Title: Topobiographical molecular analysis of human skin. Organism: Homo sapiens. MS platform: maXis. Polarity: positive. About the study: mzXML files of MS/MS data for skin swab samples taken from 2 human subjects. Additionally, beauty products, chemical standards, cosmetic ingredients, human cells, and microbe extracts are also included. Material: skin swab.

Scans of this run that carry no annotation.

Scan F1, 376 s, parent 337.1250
peak_list = [(105.0382, 20), (111.0765, 20), (133.1055, 21), (134.9722, 22), (141.0562, 23), (150.0591, 18), (151.0975, 23), (161.0906, 34), (177.0942, 25), (191.1056, 21), (197.1346, 20), (203.1916, 23), (208.1097, 19), (221.1263, 30), (235.1374, 25), (241.1662, 21), (257.1090, 18), (257.1535, 21), (271.0847, 19), (275.1570, 22), (291.1261, 48), (295.1678, 36), (298.1344, 22), (309.1333, 19), (311.1376, 61), (314.1401, 18), (316.1390, 41), (335.1250, 100)]

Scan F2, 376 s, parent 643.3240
peak_list = [(105.0667, 7), (111.0786, 7), (131.0900, 7), (133.0834, 10), (137.0590, 7), (139.0539, 11), (144.0709, 7), (146.0224, 8), (168.1020, 10), (177.0969, 7), (212.1357, 7), (229.1549, 7), (242.1583, 7), (255.2300, 7), (289.1575, 7), (303.1804, 7), (343.2210, 12), (365.1356, 100), (366.1372, 33), (367.1438, 18), (387.6890, 8), (419.1254, 7), (451.3815, 8), (473.3018, 8), (516.2684, 7), (574.4034, 7), (641.3087, 7), (641.3665, 9)]

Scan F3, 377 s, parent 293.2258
peak_list = [(107.0702, 80), (109.1031, 73), (133.0619, 63), (145.0667, 70), (149.0250, 70), (151.0110, 70), (151.1112, 73), (163.0369, 70), (179.1028, 77), (233.1509, 83), (235.1649, 87), (253.0920, 63), (257.1408, 83), (270.0840, 83), (273.1148, 67), (275.1996, 50), (277.2174, 100)]

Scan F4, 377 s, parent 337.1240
peak_list = [(123.0410, 73), (142.9385, 61), (153.1612, 70), (174.9919, 73), (193.1225, 70), (221.1512, 64), (234.1386, 58), (257.1043, 55), (257.1472, 58), (273.1296, 48), (294.2168, 45), (296.1707, 58), (314.1364, 100), (321.2858, 61), (333.1534, 61), (335.1247, 48)]

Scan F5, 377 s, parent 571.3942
peak_list = [(121.0306, 5), (149.0232, 100), (150.0249, 6), (205.0867, 45), (206.0899, 5), (245.1362, 5), (255.2283, 5), (269.2417, 5), (277.1512, 5), (279.1583, 72), (280.1614, 6), (293.2080, 40), (294.2104, 14), (295.2223, 16), (296.2336, 6), (301.1412, 75), (302.1444, 28), (303.1476, 5), (304.2242, 5), (319.1512, 7), (328.2328, 5), (329.9749, 6), (391.2005, 5), (445.2440, 5), (514.2692, 5), (537.3405, 5), (557.3240, 5), (557.3591, 9)]

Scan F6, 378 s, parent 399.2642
peak_list = [(89.0618, 4), (125.0605, 4), (133.0873, 15), (151.0961, 100), (152.1013, 4), (153.1047, 5), (163.0725, 5), (169.1939, 5), (223.1336, 6), (235.2107, 5), (256.2330, 7), (257.2541, 8), (270.1919, 6), (278.0258, 4), (296.2905, 7), (297.3002, 3), (301.1320, 4), (319.2838, 69), (320.2835, 13), (320.3493, 7), (321.2936, 4), (345.2659, 4), (356.1598, 4), (381.2730, 3), (382.9546, 4), (397.3168, 7)]

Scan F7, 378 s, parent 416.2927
peak_list = [(112.0838, 3), (133.0856, 8), (134.0913, 4), (141.1133, 8), (151.0962, 22), (152.1005, 4), (171.1159, 4), (173.1217, 4), (257.2478, 3), (259.2045, 4), (275.2613, 4), (288.1645, 4), (296.2528, 4), (319.2841, 100), (320.2894, 17), (321.2815, 6), (327.1568, 4), (327.1820, 4), (330.1158, 4), (336.3149, 11), (370.1816, 4), (399.2498, 3), (414.3533, 5)]

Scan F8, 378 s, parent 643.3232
peak_list = [(148.1225, 6), (150.0256, 8), (151.0721, 7), (159.1560, 8), (161.0906, 7), (207.0127, 7), (215.1638, 12), (217.1749, 7), (226.1702, 7), (227.2014, 7), (255.2347, 11), (261.0515, 7), (308.1205, 7), (318.2123, 7), (337.1718, 8), (345.1218, 10), (365.1358, 100), (366.1424, 33), (367.1066, 17), (367.1338, 14), (369.2412, 7), (370.1051, 9), (411.2422, 7), (438.3574, 8), (497.3192, 8), (592.3627, 7), (597.8091, 7), (636.9084, 7)]

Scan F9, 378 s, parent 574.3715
peak_list = [(97.1047, 8), (111.0451, 8), (129.0661, 9), (149.0224, 81), (150.0254, 18), (187.0977, 8), (188.1626, 8), (205.0866, 41), (206.0865, 11), (227.1276, 12), (227.2045, 11), (252.1441, 9), (279.1142, 8), (279.1593, 100), (280.1672, 11), (295.2218, 19), (301.1391, 30), (302.1409, 13), (314.2615, 9), (357.2149, 8), (360.2764, 8), (371.2419, 12), (415.2312, 8), (518.3351, 8), (528.9855, 8), (539.3958, 8), (541.3326, 9), (572.3683, 16)]

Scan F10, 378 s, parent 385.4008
peak_list = [(138.1388, 9), (159.0807, 8), (163.0750, 7), (197.0438, 8), (225.0401, 7), (247.0401, 7), (257.0866, 9), (272.1727, 7), (309.1788, 8), (310.9608, 8), (324.3269, 100), (325.3275, 13), (326.3302, 8), (327.1379, 9), (361.2545, 7), (383.2034, 18), (383.2823, 8)]

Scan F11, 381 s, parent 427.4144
peak_list = [(95.0875, 2), (133.0871, 2), (258.7788, 2), (289.2285, 3), (303.2297, 2), (324.3264, 100), (325.3282, 26), (326.3289, 5), (351.2875, 2), (424.2654, 2), (425.2980, 2)]

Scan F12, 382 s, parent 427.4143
peak_list = [(131.0741, 4), (135.9950, 3), (151.1526, 3), (160.0827, 3), (183.0998, 3), (201.1646, 4), (204.0881, 3), (210.9356, 4), (228.9412, 3), (245.1966, 3), (261.1541, 3), (305.1992, 3), (324.3249, 100), (325.3296, 38), (326.3364, 7)]
